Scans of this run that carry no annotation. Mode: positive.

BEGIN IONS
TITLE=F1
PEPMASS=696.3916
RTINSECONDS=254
70.064 11
86.096 14
101.069 6
120.082 5
148.062 5
155.121 8
183.148 5
197.128 7
198.130 5
199.143 5
200.139 43
217.132 11
228.134 13
229.156 6
242.149 5
245.113 100
246.115 13
308.198 9
325.185 8
342.181 19
343.179 5
358.211 8
409.246 6
417.743 6
427.274 5
455.262 18
457.274 5
472.305 7
473.296 6
486.270 6
537.308 7
556.329 5
565.843 5
583.325 27
638.347 11
639.356 5
END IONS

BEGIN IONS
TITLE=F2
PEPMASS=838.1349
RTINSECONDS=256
102.054 6
147.114 6
169.136 10
197.130 6
217.131 13
227.106 7
228.129 6
229.156 12
242.149 7
245.114 100
246.117 17
247.123 6
263.145 6
280.206 6
340.161 12
345.187 6
355.168 10
426.240 7
427.273 6
453.209 6
453.244 13
455.264 9
472.291 6
473.304 6
486.278 10
537.309 7
581.333 6
583.324 33
584.325 15
635.354 9
653.362 14
654.354 15
781.461 6
827.432 19
828.424 7
829.418 9
END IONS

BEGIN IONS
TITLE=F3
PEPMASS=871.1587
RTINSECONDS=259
70.064 12
120.082 6
199.109 12
208.112 6
226.120 7
227.102 27
229.117 7
229.157 8
230.123 5
245.116 8
340.166 9
342.180 15
343.181 6
344.183 100
345.185 19
425.254 10
453.241 13
455.264 9
456.265 7
472.239 9
472.296 12
497.327 6
523.260 7
540.281 7
555.330 9
583.324 40
584.323 11
620.346 8
625.373 7
635.347 11
637.354 9
638.356 8
653.367 20
654.365 12
834.466 9
849.533 6
END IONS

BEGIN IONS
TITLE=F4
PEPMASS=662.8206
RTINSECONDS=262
114.091 28
114.104 14
213.158 16
223.145 11
229.157 24
244.134 9
259.182 8
284.117 9
342.180 10
353.184 13
417.223 11
418.203 9
433.187 24
472.278 9
482.732 33
483.231 10
532.770 9
534.191 9
544.263 21
544.766 11
545.262 11
553.269 37
553.768 41
554.275 29
554.781 9
556.654 8
594.808 13
595.296 10
602.797 80
603.300 100
603.807 65
604.308 20
605.803 16
635.819 9
644.814 19
645.311 9
END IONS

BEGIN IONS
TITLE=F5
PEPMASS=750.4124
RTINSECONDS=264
72.080 9
101.072 9
120.080 16
155.133 8
183.114 8
215.141 17
228.133 9
229.156 15
242.150 18
245.114 100
246.118 12
260.150 7
263.138 10
294.184 8
296.190 8
306.147 8
308.198 19
314.194 10
326.171 7
336.156 7
342.181 32
344.184 6
359.205 12
368.207 6
427.272 11
455.270 20
472.293 10
514.260 7
536.211 9
583.328 24
584.330 12
585.318 8
594.327 7
629.267 7
638.357 10
639.359 9
END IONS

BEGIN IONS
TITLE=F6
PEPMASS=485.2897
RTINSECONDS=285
107.084 3
119.086 6
145.102 6
147.116 4
158.080 5
159.120 5
161.133 4
175.149 3
187.148 4
189.132 4
198.116 3
199.148 15
209.132 8
211.149 4
213.165 11
214.170 3
223.150 6
227.143 14
227.181 4
237.164 4
266.172 4
293.226 3
319.242 20
337.253 37
338.256 14
355.258 3
370.240 3
412.284 100
413.269 18
414.286 7
430.299 9
431.298 3
432.302 3
456.258 3
468.240 4
470.287 7
END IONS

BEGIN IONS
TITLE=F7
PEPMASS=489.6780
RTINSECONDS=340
268.097 29
269.099 6
280.067 3
305.082 11
314.087 9
319.097 32
320.100 4
328.103 32
329.106 6
333.112 100
334.113 16
335.115 4
342.119 52
343.119 5
370.097 4
489.677 17
END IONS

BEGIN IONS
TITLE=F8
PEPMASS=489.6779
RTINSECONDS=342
268.097 26
269.101 5
280.066 4
298.077 4
305.082 14
314.085 15
319.097 36
320.099 7
328.102 20
329.107 4
333.113 100
334.117 11
342.118 55
343.123 7
370.101 6
388.111 4
489.678 9
END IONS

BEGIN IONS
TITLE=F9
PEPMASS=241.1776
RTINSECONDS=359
75.944 3
97.993 4
98.975 100
99.978 5
116.985 5
140.002 10
141.096 4
149.064 3
156.887 4
158.997 17
179.001 3
182.953 3
187.125 3
189.105 3
216.106 4
241.176 5
END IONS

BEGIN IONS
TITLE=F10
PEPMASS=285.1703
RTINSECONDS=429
104.984 19
111.084 6
115.956 4
120.002 4
121.014 100
122.012 6
137.008 18
138.022 4
139.004 4
153.005 11
154.162 4
175.061 5
204.095 4
234.159 3
240.231 4
268.298 5
END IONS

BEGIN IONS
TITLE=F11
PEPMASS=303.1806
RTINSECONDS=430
104.983 3
119.000 10
119.996 3
121.013 100
122.014 11
122.992 3
123.012 7
137.009 42
151.073 3
157.104 3
161.101 4
171.017 3
196.098 3
203.091 26
204.092 7
208.106 3
219.088 13
285.168 12
286.175 4
303.180 8
END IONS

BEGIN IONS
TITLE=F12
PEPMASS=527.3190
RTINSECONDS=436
100.111 2
110.070 2
157.031 2
164.924 2
165.092 4
169.048 5
175.993 2
184.075 16
185.077 4
187.058 2
195.123 2
211.079 2
211.131 50
212.133 5
251.141 3
267.087 2
269.149 3
306.132 2
357.190 27
358.194 5
359.203 2
381.260 33
382.266 9
383.268 4
465.224 2
496.836 2
527.320 100
END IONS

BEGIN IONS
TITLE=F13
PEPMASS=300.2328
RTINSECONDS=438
93.074 8
121.014 7
123.077 10
130.054 5
132.013 5
136.929 6
158.994 11
159.070 21
165.094 6
169.084 6
172.074 9
173.081 10
175.007 5
184.076 9
185.081 13
186.092 8
192.958 12
195.088 5
197.019 5
200.896 5
210.078 6
215.889 5
300.231 100
END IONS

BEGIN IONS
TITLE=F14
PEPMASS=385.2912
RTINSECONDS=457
115.039 4
123.082 4
125.078 4
125.097 4
134.080 4
149.062 4
153.126 8
186.045 5
195.084 4
208.109 4
210.083 5
248.026 8
274.924 5
324.324 4
325.331 5
361.133 4
385.292 100
END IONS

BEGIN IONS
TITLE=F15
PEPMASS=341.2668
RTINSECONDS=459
95.087 6
106.086 6
135.114 5
143.088 5
144.061 8
170.059 5
171.105 6
176.152 6
183.062 5
188.910 5
190.048 5
191.106 6
200.849 6
201.204 6
234.885 5
240.234 8
260.923 10
266.039 5
282.278 9
324.265 7
341.266 100
END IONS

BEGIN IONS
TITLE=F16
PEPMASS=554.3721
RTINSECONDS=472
115.074 3
137.130 3
141.089 3
153.053 3
163.077 3
175.132 3
197.116 3
204.088 3
205.079 3
220.133 3
225.165 3
234.142 3
235.135 3
243.160 3
245.115 3
248.926 3
262.116 4
265.158 3
281.954 3
307.108 3
309.205 3
310.003 3
310.158 3
350.141 4
362.924 3
366.203 3
368.176 3
374.691 3
380.748 3
386.221 3
448.308 3
449.109 3
495.356 3
497.302 3
505.350 3
554.371 100
END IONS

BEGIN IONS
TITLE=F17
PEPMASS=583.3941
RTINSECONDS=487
101.060 5
117.091 3
123.080 5
139.076 3
167.082 4
180.109 4
182.162 3
209.121 3
215.147 4
233.062 4
239.160 3
255.127 7
256.988 4
270.184 4
275.011 3
277.979 3
296.179 3
313.177 4
323.984 3
354.207 3
365.102 3
374.361 3
374.977 3
409.213 3
441.879 3
447.294 5
523.903 3
525.896 3
526.899 7
532.717 8
534.230 4
543.899 3
564.553 3
581.342 4
583.393 100
END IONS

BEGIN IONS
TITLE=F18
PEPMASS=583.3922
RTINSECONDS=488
99.042 5
111.118 3
115.109 4
156.109 4
160.032 3
184.071 4
184.892 3
210.077 5
233.150 3
244.881 3
251.995 3
254.043 6
256.246 3
271.147 4
272.201 3
279.085 4
280.064 5
292.223 3
293.139 3
293.174 3
299.167 3
303.699 3
326.089 3
329.181 3
355.930 3
360.331 4
374.943 3
390.129 3
395.054 4
424.681 3
449.286 3
524.904 4
525.890 7
526.897 8
527.279 3
583.393 100
END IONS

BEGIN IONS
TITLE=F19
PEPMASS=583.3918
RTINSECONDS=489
79.054 4
116.071 4
117.055 4
142.130 6
151.108 4
163.047 5
163.075 3
173.070 3
176.119 4
177.113 4
204.086 3
214.005 4
221.113 4
242.858 4
245.002 4
268.264 3
281.146 4
283.266 3
297.132 3
313.196 4
337.185 3
355.931 3
361.117 4
369.970 3
379.205 3
408.224 3
435.823 3
453.316 3
525.892 4
526.900 11
527.890 4
542.372 3
543.912 7
557.249 3
567.211 3
583.391 100
END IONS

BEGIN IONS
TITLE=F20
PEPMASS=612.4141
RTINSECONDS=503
86.069 3
89.058 3
104.104 3
104.993 3
195.035 2
210.085 2
222.013 2
232.063 5
245.079 2
247.074 2
255.240 2
274.121 2
281.101 2
283.261 6
284.808 2
313.277 2
331.216 2
336.142 3
339.260 3
349.165 2
373.208 3
387.277 2
389.241 3
418.260 3
434.753 2
467.320 3
493.117 2
538.245 2
545.909 2
610.725 3
612.413 100
END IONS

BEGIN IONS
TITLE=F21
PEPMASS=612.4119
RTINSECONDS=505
99.048 3
162.048 2
212.089 2
215.128 2
295.153 4
311.113 2
329.162 2
331.023 2
331.218 3
335.216 2
338.142 3
348.192 3
382.160 2
389.259 3
390.232 2
396.944 2
426.409 2
445.284 2
447.303 2
448.297 2
470.320 2
501.281 2
527.874 2
527.903 2
529.885 4
562.620 2
567.328 2
568.356 2
610.351 3
612.411 100
END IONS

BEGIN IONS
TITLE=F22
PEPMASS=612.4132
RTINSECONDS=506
57.955 3
96.092 4
100.038 3
120.101 3
159.113 4
167.105 4
175.128 4
177.090 4
177.163 4
184.071 3
197.074 4
219.048 4
221.024 4
229.005 5
232.055 3
244.091 4
249.147 4
251.092 4
262.198 4
269.248 3
284.976 3
285.093 5
303.088 3
315.991 4
355.079 3
402.183 4
403.337 4
505.334 5
527.908 4
610.342 5
612.414 100
END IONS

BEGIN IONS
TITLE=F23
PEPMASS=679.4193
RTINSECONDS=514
116.069 2
184.073 17
185.068 1
186.093 2
209.123 2
212.077 1
254.049 2
268.999 2
284.296 2
311.169 2
331.167 2
366.270 1
413.223 2
479.266 2
481.208 2
484.100 2
490.756 1
493.250 1
505.697 2
519.263 2
524.249 2
537.314 1
677.263 2
677.393 2
677.419 3
677.483 2
679.418 100
END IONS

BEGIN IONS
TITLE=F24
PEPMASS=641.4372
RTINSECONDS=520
81.032 2
117.091 5
157.102 3
166.085 2
167.005 2
192.078 3
215.055 2
215.142 2
249.073 2
253.057 3
254.045 6
269.149 2
273.173 2
283.267 3
291.132 2
302.105 2
302.204 6
307.194 2
331.213 4
341.177 2
371.185 2
383.291 2
389.266 3
414.191 2
438.259 3
442.998 2
467.197 3
469.231 2
583.309 3
639.398 2
641.434 100
END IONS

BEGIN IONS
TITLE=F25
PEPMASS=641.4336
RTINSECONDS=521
135.040 3
136.116 3
160.038 5
162.050 3
164.930 3
196.059 3
212.071 3
219.177 3
232.063 3
234.070 2
244.158 3
251.973 2
255.232 2
273.171 2
311.299 5
335.256 4
340.303 3
344.155 3
377.962 3
385.210 3
407.105 3
417.269 3
435.312 3
439.140 3
445.281 4
449.213 3
503.081 3
504.346 3
527.260 2
617.819 4
622.422 3
638.876 2
639.450 2
641.435 100
END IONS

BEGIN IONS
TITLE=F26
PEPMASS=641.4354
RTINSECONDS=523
81.029 5
118.100 5
137.064 9
147.110 6
157.098 5
175.132 5
186.127 5
209.080 6
215.135 5
228.989 6
232.061 5
263.130 5
280.085 5
291.156 6
300.260 5
311.299 7
337.101 5
338.026 6
338.061 5
351.886 8
387.091 5
390.256 5
396.132 5
445.279 9
447.303 8
460.866 6
504.318 5
560.360 5
621.425 5
641.435 100
END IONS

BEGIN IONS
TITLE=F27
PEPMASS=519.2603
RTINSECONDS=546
61.012 3
82.068 3
85.096 2
107.083 2
121.098 3
135.044 3
143.087 2
144.064 3
184.892 4
193.083 2
207.183 2
210.081 4
215.149 3
232.058 2
242.154 2
244.935 2
261.174 2
273.128 2
306.126 2
307.108 2
308.091 2
308.113 2
313.277 2
360.220 3
362.192 2
363.167 2
364.173 3
378.105 2
381.300 3
382.770 2
461.376 2
469.387 2
517.249 4
517.304 3
517.399 3
519.260 100
END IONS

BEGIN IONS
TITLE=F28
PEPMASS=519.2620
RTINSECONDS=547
80.948 3
123.043 3
129.097 3
132.002 2
133.090 6
148.083 4
156.013 3
181.056 2
237.122 2
249.146 3
252.048 2
265.174 3
267.054 3
276.089 3
279.116 3
308.112 4
330.170 2
346.316 3
371.246 3
376.158 2
383.200 2
403.213 2
519.261 100
END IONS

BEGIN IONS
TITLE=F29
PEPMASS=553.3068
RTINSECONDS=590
79.019 2
108.005 2
111.083 2
133.090 2
137.055 4
151.077 2
163.113 4
166.090 2
183.200 2
190.119 2
190.160 2
191.104 2
229.154 2
231.059 2
233.063 3
234.110 3
236.128 22
237.128 3
253.103 2
268.264 2
279.143 2
283.277 2
298.345 3
307.226 2
363.174 7
391.282 18
413.266 3
414.267 3
419.238 3
420.239 2
443.283 2
474.361 3
550.626 8
551.394 6
551.634 51
553.306 100
END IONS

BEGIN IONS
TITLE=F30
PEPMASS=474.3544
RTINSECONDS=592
85.099 4
124.998 3
132.103 3
171.064 3
175.019 4
202.123 3
249.067 4
250.107 5
251.046 70
252.054 10
305.128 12
307.061 4
307.109 82
308.116 9
309.112 5
325.121 7
360.215 6
361.154 6
361.193 13
362.168 3
362.232 20
363.172 100
363.240 4
364.178 17
415.271 4
418.259 5
419.236 9
420.238 6
474.356 91
END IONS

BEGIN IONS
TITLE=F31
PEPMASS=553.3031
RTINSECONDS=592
109.101 5
120.082 6
150.029 5
161.035 9
166.085 9
191.143 7
220.189 6
231.095 6
236.126 5
284.099 7
301.136 5
315.933 5
324.840 8
329.213 5
356.115 5
363.170 7
363.245 5
364.262 5
391.278 12
413.260 9
414.269 15
421.243 5
422.239 7
443.285 7
490.187 5
491.233 6
498.285 6
506.419 6
550.634 16
550.882 5
551.388 14
551.630 100
553.306 50
END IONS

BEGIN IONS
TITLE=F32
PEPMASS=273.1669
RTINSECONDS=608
159.069 5
230.140 9
232.063 20
273.167 100
END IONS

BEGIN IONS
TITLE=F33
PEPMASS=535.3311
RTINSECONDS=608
251.046 22
252.050 7
282.279 14
307.109 51
308.113 10
309.115 5
363.172 100
364.176 25
365.177 6
419.235 35
420.239 12
441.214 10
475.298 14
497.279 66
498.285 12
END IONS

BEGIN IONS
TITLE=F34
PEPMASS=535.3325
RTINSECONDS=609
251.046 19
282.280 8
283.284 4
299.309 3
307.109 41
308.113 11
363.172 100
364.176 20
419.235 31
420.238 10
421.245 4
441.215 7
475.297 8
497.280 34
498.284 6
END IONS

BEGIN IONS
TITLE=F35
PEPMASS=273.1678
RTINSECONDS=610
158.972 5
188.071 5
213.080 5
226.094 5
232.064 20
233.059 5
273.167 100
END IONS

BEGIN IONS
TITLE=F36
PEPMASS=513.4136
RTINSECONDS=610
123.041 6
133.082 3
169.091 6
251.047 22
252.049 8
307.109 56
363.173 100
363.227 3
364.175 21
419.235 25
420.243 5
475.294 7
511.406 16
513.413 32
END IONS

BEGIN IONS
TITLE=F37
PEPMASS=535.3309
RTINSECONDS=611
251.046 23
252.052 4
282.280 9
307.109 53
308.114 13
363.172 100
364.177 26
419.234 31
420.241 12
441.218 12
475.298 9
497.279 58
498.284 6
END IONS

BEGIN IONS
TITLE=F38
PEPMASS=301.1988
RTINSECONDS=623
81.072 9
109.066 7
109.102 11
117.072 6
121.101 7
123.113 7
128.048 6
139.112 7
142.052 7
153.089 6
166.097 8
179.147 7
203.145 8
255.162 8
258.146 6
299.184 7
301.200 100
END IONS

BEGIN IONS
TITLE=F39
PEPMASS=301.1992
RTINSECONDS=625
111.080 6
135.091 5
149.056 5
165.090 6
193.157 5
243.054 6
258.274 5
282.158 5
284.198 5
299.222 9
301.199 100
END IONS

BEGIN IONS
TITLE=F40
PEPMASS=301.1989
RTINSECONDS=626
117.074 7
146.090 4
155.068 4
174.054 5
183.100 4
197.152 4
212.238 8
216.094 4
230.848 6
255.159 4
301.200 100
END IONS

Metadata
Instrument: impact
Study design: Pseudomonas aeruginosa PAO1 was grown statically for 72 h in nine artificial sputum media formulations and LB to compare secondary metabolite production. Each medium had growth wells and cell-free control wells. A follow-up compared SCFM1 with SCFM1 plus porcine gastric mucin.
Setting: static 24-well plate, 37 C
Time: 72 h
Medium: LB
Run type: medium control
Data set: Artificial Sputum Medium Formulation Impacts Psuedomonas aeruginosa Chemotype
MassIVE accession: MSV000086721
